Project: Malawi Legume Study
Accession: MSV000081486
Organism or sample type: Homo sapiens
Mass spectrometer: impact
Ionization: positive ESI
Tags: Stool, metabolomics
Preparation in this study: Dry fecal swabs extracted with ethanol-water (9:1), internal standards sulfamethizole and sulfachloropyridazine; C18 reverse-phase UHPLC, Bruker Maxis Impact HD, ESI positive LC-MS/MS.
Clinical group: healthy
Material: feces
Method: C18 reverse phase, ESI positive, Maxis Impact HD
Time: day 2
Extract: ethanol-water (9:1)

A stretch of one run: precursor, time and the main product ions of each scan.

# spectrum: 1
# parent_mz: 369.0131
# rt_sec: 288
m/e;Rel. Int.
138.985;40
168.970;30
170.970;32
175.149;38
212.158;49
213.167;39
219.948;32
221.139;34
229.929;77
246.931;30
247.933;100
254.928;39
265.949;49
267.982;52
284.959;46
299.723;43
308.173;32
311.095;30
318.966;39
322.185;35
329.164;46
332.014;30
338.757;43
348.995;32
353.954;46
358.004;32
360.021;38
367.291;36

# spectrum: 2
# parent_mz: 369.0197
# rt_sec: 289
m/e;Rel. Int.
113.101;25
157.022;22
162.054;21
196.916;24
209.034;28
223.979;25
226.170;28
226.913;27
249.913;24
255.227;25
269.937;35
303.064;21
313.133;33
327.881;24
328.715;33
335.185;22
339.010;33
339.312;24
344.175;23
349.004;100
350.181;35
354.052;25
355.960;21
359.030;20
360.011;73

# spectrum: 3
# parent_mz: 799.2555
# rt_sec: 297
m/e;Rel. Int.
194.858;10
266.980;9
330.063;13
337.086;13
355.099;59
356.104;14
383.251;13
390.413;9
465.547;9
482.686;12
485.055;10
519.096;11
546.117;9
563.053;11
622.022;16
623.247;16
624.227;9
635.277;10
641.171;13
641.228;100
642.229;58
655.020;10
665.229;33
666.235;11
726.023;10
752.054;9
760.802;17
799.256;14

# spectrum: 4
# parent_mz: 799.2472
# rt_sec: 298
m/e;Rel. Int.
83.017;8
196.123;8
247.010;12
255.122;7
269.075;7
273.085;7
295.989;8
299.147;9
300.160;9
330.997;9
338.088;9
339.086;7
355.097;100
356.097;10
387.819;12
398.101;9
401.043;8
486.047;8
521.179;9
533.367;9
623.230;19
623.610;8
640.252;10
641.229;57
642.232;14
643.234;9
732.065;11
797.308;7

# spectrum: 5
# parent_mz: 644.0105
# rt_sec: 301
m/e;Rel. Int.
118.002;7
170.971;7
198.873;10
206.934;8
284.113;7
298.918;11
311.952;7
315.107;10
329.034;7
348.023;8
357.283;10
359.027;9
381.049;7
420.240;7
478.571;10
495.197;11
517.090;10
520.605;10
521.223;10
522.969;8
540.901;11
551.966;7
570.342;9
584.143;10
635.588;8
637.972;8
640.999;21
644.012;100

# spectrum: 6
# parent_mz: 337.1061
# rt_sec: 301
m/e;Rel. Int.
140.092;8
161.036;9
250.940;4
255.115;5
257.924;7
265.133;4
275.121;13
295.010;4
335.035;6
335.226;5
337.106;100

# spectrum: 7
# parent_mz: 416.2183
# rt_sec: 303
m/e;Rel. Int.
103.061;3
111.047;5
119.091;100
119.117;4
120.096;15
130.056;3
131.061;3
131.086;4
133.071;3
135.085;24
147.066;5
176.909;4
245.098;4
271.041;4
277.197;3
281.136;4
299.102;3
348.060;4
354.133;3
356.142;3
369.710;4
371.977;4
377.857;4
382.019;4
383.073;3
404.200;5
414.200;4
416.214;10

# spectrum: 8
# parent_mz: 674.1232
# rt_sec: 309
m/e;Rel. Int.
117.105;100
136.080;83
152.961;54
191.115;73
196.196;59
211.095;51
214.035;56
214.074;59
219.162;73
249.011;66
253.126;56
267.036;80
274.877;54
309.892;68
334.101;59
368.001;54
386.965;71
441.319;59
459.152;85
486.741;66
489.124;51
493.152;90
509.670;68
528.038;76
603.085;59
648.944;73
651.858;63
674.125;88

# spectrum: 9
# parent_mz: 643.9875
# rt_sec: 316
m/e;Rel. Int.
85.032;62
136.011;47
136.936;53
159.101;51
183.047;60
193.202;47
213.993;62
228.961;55
249.869;55
337.179;49
343.319;51
349.010;57
364.397;100
373.968;64
381.075;53
381.134;81
405.018;51
436.264;62
441.301;51
443.126;60
477.044;60
506.923;64
530.222;68
567.422;64
570.479;57
595.190;49
596.882;77
641.005;68

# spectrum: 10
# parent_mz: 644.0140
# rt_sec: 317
m/e;Rel. Int.
132.978;3
179.997;3
217.134;3
239.053;3
241.142;3
246.032;3
247.106;3
258.918;3
265.049;4
281.040;4
282.276;3
298.137;3
299.145;4
302.077;4
374.990;4
466.286;3
533.023;5
569.173;4
570.789;4
582.994;3
594.151;3
619.034;4
623.429;3
628.994;3
641.009;12
641.350;3
641.506;5
644.008;100

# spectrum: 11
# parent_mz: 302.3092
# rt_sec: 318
m/e;Rel. Int.
88.082;5
100.085;4
106.095;12
121.108;4
130.052;6
132.025;7
175.036;5
176.899;4
211.965;5
255.220;4
256.849;5
279.926;4
279.999;5
282.250;11
283.100;5
284.313;5
285.301;4
286.080;5
302.309;100

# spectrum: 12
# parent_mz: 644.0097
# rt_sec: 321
m/e;Rel. Int.
151.116;8
164.890;7
166.098;6
178.137;6
198.907;5
209.094;6
256.122;6
292.134;6
309.025;6
317.067;14
331.956;12
359.130;9
364.021;7
378.883;7
407.045;6
460.973;7
481.894;7
520.673;6
524.016;6
550.482;7
557.931;5
564.396;5
564.488;6
573.072;6
585.473;7
588.008;5
641.002;11
644.007;100

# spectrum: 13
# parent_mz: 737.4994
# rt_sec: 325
m/e;Rel. Int.
110.079;2
117.098;4
128.021;2
161.006;1
196.948;1
197.028;1
210.890;2
215.995;1
250.927;1
297.273;1
376.077;1
400.892;1
427.319;1
445.004;1
478.209;1
510.367;1
540.930;1
564.240;2
585.550;2
617.494;2
622.023;2
626.027;1
663.354;2
679.976;1
691.202;2
692.916;1
707.204;1
737.501;100

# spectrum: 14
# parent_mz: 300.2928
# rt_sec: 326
m/e;Rel. Int.
79.063;11
81.075;6
105.073;7
118.068;6
128.067;9
133.053;10
149.018;9
178.930;8
207.018;10
209.092;12
212.915;6
216.087;9
240.911;7
252.030;9
252.274;13
255.142;9
264.273;9
266.255;7
270.934;10
282.198;8
282.277;100
283.261;8
283.287;11
293.008;6
297.094;6

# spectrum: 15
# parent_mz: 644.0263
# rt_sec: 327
m/e;Rel. Int.
99.994;78
162.135;92
165.096;100
203.190;86
204.982;72
214.002;61
215.022;78
267.940;58
283.979;67
313.026;67
317.060;72
347.913;83
370.114;75
436.934;67
454.292;81
465.236;83
466.435;67
508.259;61
520.006;69
525.203;67
537.994;61
551.658;72
558.242;72
562.734;69
566.032;61
586.594;81
602.019;67
614.731;72

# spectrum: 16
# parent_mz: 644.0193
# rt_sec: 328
m/e;Rel. Int.
99.989;11
165.091;7
296.941;8
309.143;7
311.229;7
326.136;10
337.188;8
357.070;8
403.110;7
405.232;7
432.101;8
460.223;9
462.812;8
469.327;7
504.068;7
507.228;7
509.126;7
526.995;8
532.752;8
569.119;10
574.856;8
598.024;9
601.952;8
622.104;9
625.461;9
640.948;7
641.493;7
644.010;100

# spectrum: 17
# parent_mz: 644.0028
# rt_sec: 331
m/e;Rel. Int.
177.032;9
179.105;8
235.985;8
239.026;7
252.120;7
252.860;9
272.069;7
292.869;9
321.104;9
377.074;8
390.871;10
459.130;8
478.162;7
487.039;9
508.881;10
521.101;8
560.194;10
560.732;8
575.289;7
591.133;7
598.070;12
602.027;7
604.898;10
621.487;7
641.003;25
641.461;8
641.529;11
644.004;100

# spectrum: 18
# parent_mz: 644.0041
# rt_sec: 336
m/e;Rel. Int.
164.924;6
191.098;5
262.074;4
264.931;5
265.278;4
279.140;4
281.037;4
285.261;4
317.065;7
372.840;5
455.979;4
472.354;7
498.008;4
498.276;4
511.703;6
552.460;6
601.994;5
603.033;4
609.044;5
620.959;4
621.064;5
628.840;5
633.875;4
635.386;4
641.001;14
641.067;5
642.286;4
644.014;100

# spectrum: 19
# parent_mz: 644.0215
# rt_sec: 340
m/e;Rel. Int.
252.952;72
297.912;55
317.060;52
325.162;65
331.397;70
335.136;62
362.984;57
366.204;57
371.166;55
396.116;80
438.480;52
446.947;77
474.066;57
483.705;85
488.794;60
508.262;52
515.733;90
550.478;67
557.280;60
564.332;62
582.004;100
594.164;70
596.225;70
599.565;52
601.978;85
602.032;57
618.016;57
631.481;80

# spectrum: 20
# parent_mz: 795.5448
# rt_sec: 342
m/e;Rel. Int.
122.993;2
136.010;1
180.059;1
184.074;2
313.950;1
329.117;1
342.978;1
355.098;2
417.059;1
439.109;2
455.384;1
476.875;2
517.175;2
540.094;1
551.376;1
555.077;1
663.047;1
669.962;2
681.030;1
689.158;2
708.957;1
728.117;1
743.599;1
771.143;1
789.049;1
791.708;2
791.995;1
795.547;100

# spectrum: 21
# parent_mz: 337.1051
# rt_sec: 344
m/e;Rel. Int.
150.987;6
156.985;6
161.100;6
169.026;8
172.955;6
181.954;8
185.040;6
220.187;11
229.862;4
249.191;4
292.048;6
295.144;4
301.126;6
303.877;10
310.924;5
313.172;4
327.755;4
330.992;4
335.214;10
337.108;100

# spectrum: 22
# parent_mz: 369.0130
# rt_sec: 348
m/e;Rel. Int.
122.033;35
228.896;30
231.216;35
246.929;39
247.937;100
248.088;40
249.963;31
261.169;36
311.952;50
328.064;42
339.004;35
345.212;33
349.002;81
350.007;33
350.936;37
358.012;35
363.430;48
367.279;46
367.345;44

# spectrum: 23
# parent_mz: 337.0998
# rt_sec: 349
m/e;Rel. Int.
102.976;72
136.936;55
137.060;55
148.962;40
160.944;50
162.989;57
204.049;77
207.096;75
233.217;57
251.163;55
268.925;53
277.151;62
292.959;40
295.203;68
299.081;40
307.157;40
317.182;55
319.182;53
331.223;82
335.224;100

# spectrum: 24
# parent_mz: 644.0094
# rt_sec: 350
m/e;Rel. Int.
98.036;10
173.026;7
191.049;8
209.954;9
249.195;9
292.981;8
299.142;9
301.011;13
312.913;8
317.059;17
340.071;7
340.283;8
374.896;14
420.320;10
433.098;10
536.274;8
539.245;10
539.289;7
571.005;9
576.989;7
577.952;15
581.258;8
584.144;10
609.333;10
613.051;9
613.230;9
641.516;11
644.010;100

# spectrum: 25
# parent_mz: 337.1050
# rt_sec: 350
m/e;Rel. Int.
123.059;13
148.903;9
152.826;9
153.129;8
158.938;10
193.099;7
211.088;9
216.999;11
232.984;11
235.181;8
244.999;8
287.968;6
288.905;6
292.035;8
293.101;9
301.124;7
313.120;6
316.275;7
335.170;7
337.105;100

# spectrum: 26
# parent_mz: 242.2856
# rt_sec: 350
m/e;Rel. Int.
85.106;7
95.094;4
166.077;4
195.088;3
205.203;5
207.204;7
213.012;4
218.192;5
219.031;5
229.936;4
242.288;100

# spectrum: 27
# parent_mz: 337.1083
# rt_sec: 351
m/e;Rel. Int.
97.072;8
128.027;6
185.011;8
191.112;7
193.086;8
205.016;4
228.910;6
257.151;4
263.119;6
266.049;11
296.024;8
310.016;4
310.917;5
326.660;8
332.217;6
335.140;5
335.221;8
335.319;5
337.112;100

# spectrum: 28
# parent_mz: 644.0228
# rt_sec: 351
m/e;Rel. Int.
95.987;10
109.035;8
123.075;7
136.924;10
154.932;7
162.110;6
165.145;8
171.001;6
207.006;6
229.127;7
243.030;6
247.933;6
254.132;6
264.264;9
273.011;7
276.858;6
313.309;6
317.071;18
469.291;7
545.798;10
557.277;12
560.952;6
613.066;7
617.363;9
621.107;8
630.354;6
640.993;6
644.016;100

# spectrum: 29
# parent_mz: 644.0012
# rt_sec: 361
m/e;Rel. Int.
98.976;8
147.104;7
151.125;10
163.152;9
179.016;7
207.007;20
226.012;8
236.128;7
251.013;8
251.897;8
255.152;9
282.897;10
288.829;9
317.069;12
319.237;9
337.709;7
344.695;7
411.993;7
420.184;7
485.943;7
569.831;9
576.433;7
600.253;8
602.682;8
609.990;10
614.066;7
641.004;10
644.009;100

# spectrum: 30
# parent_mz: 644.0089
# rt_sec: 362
m/e;Rel. Int.
127.044;6
171.011;6
225.026;9
240.108;6
281.009;6
281.045;19
286.984;8
298.266;7
316.879;9
317.065;18
318.063;7
356.964;6
387.230;7
408.772;8
422.210;8
425.193;8
436.983;9
485.217;8
531.921;11
538.025;7
540.000;8
544.495;7
554.514;7
572.179;6
583.731;6
601.993;7
619.907;6
644.010;100

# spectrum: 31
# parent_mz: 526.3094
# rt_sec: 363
m/e;Rel. Int.
99.122;12
106.047;9
155.017;7
173.010;8
195.075;12
234.977;8
285.270;12
289.986;12
311.131;9
339.294;10
341.308;100
342.305;8
355.052;8
383.390;7
384.162;9
386.936;10
401.187;10
413.028;8
419.264;8
421.275;24
423.213;10
434.914;10
443.214;8
464.224;8
492.064;9
492.089;9
509.321;9
524.363;15

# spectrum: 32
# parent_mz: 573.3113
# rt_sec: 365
m/e;Rel. Int.
96.096;7
98.990;10
120.970;7
145.053;11
163.985;6
221.223;6
229.016;8
261.052;6
275.239;8
297.139;9
311.014;8
313.129;7
313.275;100
314.270;21
325.101;8
335.074;16
343.943;7
365.136;8
377.151;8
395.285;9
517.163;6
518.021;7
518.226;7
534.287;9
535.245;12
537.895;7
550.217;6
570.285;14

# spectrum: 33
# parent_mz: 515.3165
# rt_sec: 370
m/e;Rel. Int.
86.102;23
104.112;80
146.986;7
155.009;7
156.014;10
162.949;14
216.903;9
217.002;8
240.104;11
252.018;10
264.023;7
313.278;39
323.107;9
340.184;13
372.359;8
384.178;11
413.405;8
445.063;9
458.528;12
459.246;100
460.256;22
460.564;8
479.326;15
485.769;13
491.357;10
493.004;11
513.444;8
515.316;82

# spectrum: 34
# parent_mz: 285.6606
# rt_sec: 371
m/e;Rel. Int.
81.075;15
88.025;22
104.116;23
109.107;17
112.991;18
118.931;23
119.095;24
154.945;22
167.040;20
173.098;23
180.964;14
184.077;100
198.973;22
210.969;25
217.078;20
228.984;23
244.958;19
245.074;25
251.914;15
259.029;15
266.256;23
267.265;21
269.219;30
275.250;14
277.941;19
281.699;32

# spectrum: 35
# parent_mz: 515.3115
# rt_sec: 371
m/e;Rel. Int.
104.112;88
146.984;14
184.035;7
184.078;11
240.111;8
247.211;7
278.938;8
313.277;26
341.146;7
349.659;8
364.969;12
371.369;7
394.241;8
415.220;7
428.504;11
459.250;100
460.255;16
461.257;8
473.042;7
475.502;7
478.254;9
484.735;10
496.281;8
496.348;12
499.226;7
505.053;10
512.241;9
513.296;10

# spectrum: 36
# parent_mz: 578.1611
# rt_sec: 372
m/e;Rel. Int.
86.116;10
104.113;19
136.937;10
162.947;10
169.047;8
180.962;11
254.996;21
270.937;11
313.274;8
331.154;8
431.035;11
449.200;11
454.021;9
455.388;8
475.218;10
497.709;10
505.611;10
518.319;16
520.325;9
520.506;9
530.013;9
534.279;8
535.280;10
546.397;8
548.604;8
548.636;10
576.256;8
578.160;100

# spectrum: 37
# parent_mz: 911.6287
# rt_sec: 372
m/e;Rel. Int.
104.116;6
135.084;9
140.945;5
184.075;5
216.951;5
243.964;6
259.085;5
273.918;5
317.056;6
338.140;7
359.701;6
369.285;7
371.253;6
412.884;7
468.223;7
492.232;7
530.818;9
563.195;6
584.277;8
619.409;8
622.014;6
622.062;8
698.346;8
706.967;6
765.667;5
830.038;8
877.026;6
911.632;100

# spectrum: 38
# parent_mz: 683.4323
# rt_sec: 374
m/e;Rel. Int.
104.109;8
149.030;7
184.080;10
199.182;8
239.102;8
282.152;8
294.153;10
312.270;8
313.967;6
355.103;6
394.166;8
403.915;8
467.225;10
482.258;7
535.280;8
547.102;7
597.341;10
604.016;8
606.689;8
627.811;10
639.274;7
640.034;9
643.207;8
645.570;6
661.645;10
662.185;9
681.384;7
683.434;100

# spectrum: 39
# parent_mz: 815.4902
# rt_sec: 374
m/e;Rel. Int.
81.971;8
104.114;9
168.047;7
184.076;100
199.096;9
228.945;6
231.100;9
251.011;7
254.997;6
264.053;6
303.078;6
326.311;10
357.132;6
390.982;8
407.385;6
447.022;10
470.024;9
485.554;9
514.603;11
515.261;8
535.155;9
552.535;16
576.163;6
581.169;11
613.056;7
669.191;7
729.509;9
813.658;11

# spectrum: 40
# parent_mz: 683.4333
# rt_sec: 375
m/e;Rel. Int.
104.113;5
155.070;3
171.069;3
175.143;3
185.112;3
263.944;3
285.156;3
314.752;3
342.971;3
343.030;3
417.097;3
419.208;3
436.969;3
438.201;3
463.159;3
475.237;4
496.001;3
558.225;4
622.025;5
638.475;3
638.960;3
647.478;3
656.470;3
661.568;3
672.534;3
676.721;3
680.475;5
683.432;100

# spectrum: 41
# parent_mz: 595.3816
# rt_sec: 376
m/e;Rel. Int.
104.094;10
139.015;7
144.069;6
147.120;6
180.964;7
193.186;6
203.057;7
208.018;7
211.086;10
221.163;6
284.694;8
310.666;7
313.166;14
313.278;10
352.834;9
382.151;9
386.727;6
405.232;6
415.221;11
441.197;7
451.945;6
468.986;6
469.240;8
509.271;12
559.345;6
567.669;6
571.080;13
595.385;100

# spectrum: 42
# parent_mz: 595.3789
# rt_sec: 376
m/e;Rel. Int.
85.107;3
99.990;3
104.116;6
118.996;3
121.983;3
124.021;3
133.981;3
171.003;3
220.920;3
236.194;5
243.123;6
259.059;4
270.990;5
279.144;3
283.017;3
313.156;5
342.089;3
433.232;4
466.389;5
480.083;3
507.345;3
509.283;4
510.272;3
519.975;3
564.937;3
568.269;3
593.134;3
595.381;100

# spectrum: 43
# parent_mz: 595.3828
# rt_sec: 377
m/e;Rel. Int.
159.054;2
163.021;2
184.980;2
203.047;2
210.128;2
219.931;2
265.015;3
265.243;2
283.028;5
313.156;2
313.271;3
335.676;2
337.282;2
339.281;3
344.150;2
357.060;2
412.237;2
415.236;2
424.796;2
452.096;2
505.343;2
509.279;4
510.270;3
553.168;2
572.676;2
583.110;2
593.359;2
595.382;100

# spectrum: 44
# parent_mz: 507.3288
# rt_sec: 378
m/e;Rel. Int.
138.044;3
142.029;21
151.145;3
161.134;5
171.067;7
175.155;5
184.078;10
185.097;5
200.101;3
213.966;5
245.844;4
252.108;4
320.112;5
325.282;5
337.189;4
353.009;4
369.358;7
400.191;3
421.212;4
425.235;3
445.051;6
451.503;5
453.999;4
458.134;5
463.264;4
466.997;4
505.341;5
507.327;100

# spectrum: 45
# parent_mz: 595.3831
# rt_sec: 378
m/e;Rel. Int.
155.070;4
223.013;4
234.994;5
242.285;3
242.974;4
243.986;3
251.098;5
269.987;5
283.016;11
313.157;5
313.276;5
331.976;5
339.293;7
381.036;4
409.041;4
409.189;6
425.250;3
433.236;4
443.232;3
456.861;3
467.093;5
505.253;4
509.269;4
526.469;4
540.033;5
551.251;3
593.327;3
595.381;100

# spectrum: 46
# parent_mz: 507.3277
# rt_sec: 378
m/e;Rel. Int.
79.059;4
84.953;3
111.113;2
141.076;3
142.029;11
142.060;3
150.989;4
155.073;3
159.128;8
161.137;5
175.151;2
184.070;6
185.134;2
201.163;3
235.037;3
242.275;3
270.000;4
275.106;4
282.282;3
369.347;11
370.346;2
413.105;3
421.225;8
463.993;2
465.248;4
481.196;3
505.360;4
507.330;100

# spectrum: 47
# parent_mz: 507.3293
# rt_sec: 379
m/e;Rel. Int.
113.128;2
134.085;2
137.009;2
141.052;3
142.031;15
142.063;3
151.149;2
155.079;3
195.002;3
202.174;2
210.033;2
215.174;2
225.079;3
245.041;2
257.226;2
280.933;2
317.106;2
317.182;3
335.188;4
360.255;2
369.356;6
439.185;2
450.979;2
467.061;2
470.288;2
505.253;2
505.323;4
507.329;100

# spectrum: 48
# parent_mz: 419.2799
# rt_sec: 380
m/e;Rel. Int.
113.995;6
122.031;6
167.048;6
168.140;7
192.973;6
243.942;5
277.160;10
286.157;6
290.250;9
305.127;6
321.204;6
325.212;5
339.226;28
340.224;9
342.120;6
357.233;52
357.746;8
365.912;10
375.212;5
375.249;6
395.456;9
398.262;7
399.163;7
399.233;6
399.790;6
401.275;7
402.198;6
419.279;100

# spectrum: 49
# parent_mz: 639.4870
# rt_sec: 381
m/e;Rel. Int.
80.952;7
136.011;5
186.087;5
212.135;5
227.141;6
254.960;5
261.120;4
299.137;4
321.208;11
322.218;5
328.251;5
332.062;4
338.118;7
339.221;70
340.223;15
355.233;6
357.234;100
359.244;10
375.173;7
375.239;16
376.240;6
379.325;6
486.245;7
493.083;5
497.229;5
578.211;5
619.383;5
639.488;48

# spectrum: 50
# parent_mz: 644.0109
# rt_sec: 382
m/e;Rel. Int.
80.953;5
98.990;6
133.977;4
136.929;5
140.999;4
158.965;4
219.123;5
237.124;7
247.154;6
253.133;10
267.091;4
269.937;5
278.120;5
294.248;7
342.069;4
367.264;4
465.181;5
465.233;5
556.620;5
566.195;6
586.911;7
608.836;8
622.016;5
622.076;5
640.559;5
641.512;6
642.157;9
644.004;100

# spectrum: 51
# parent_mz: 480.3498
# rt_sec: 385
m/e;Rel. Int.
85.071;9
104.087;5
104.113;7
109.107;5
125.004;17
149.124;4
155.011;7
166.066;4
184.077;14
227.083;6
253.950;5
277.118;4
331.957;6
340.299;8
341.307;55
342.294;7
358.880;4
373.234;6
428.272;5
431.997;5
443.160;4
451.514;5
462.302;6
468.111;5
468.829;5
477.309;4
478.185;5
480.344;100
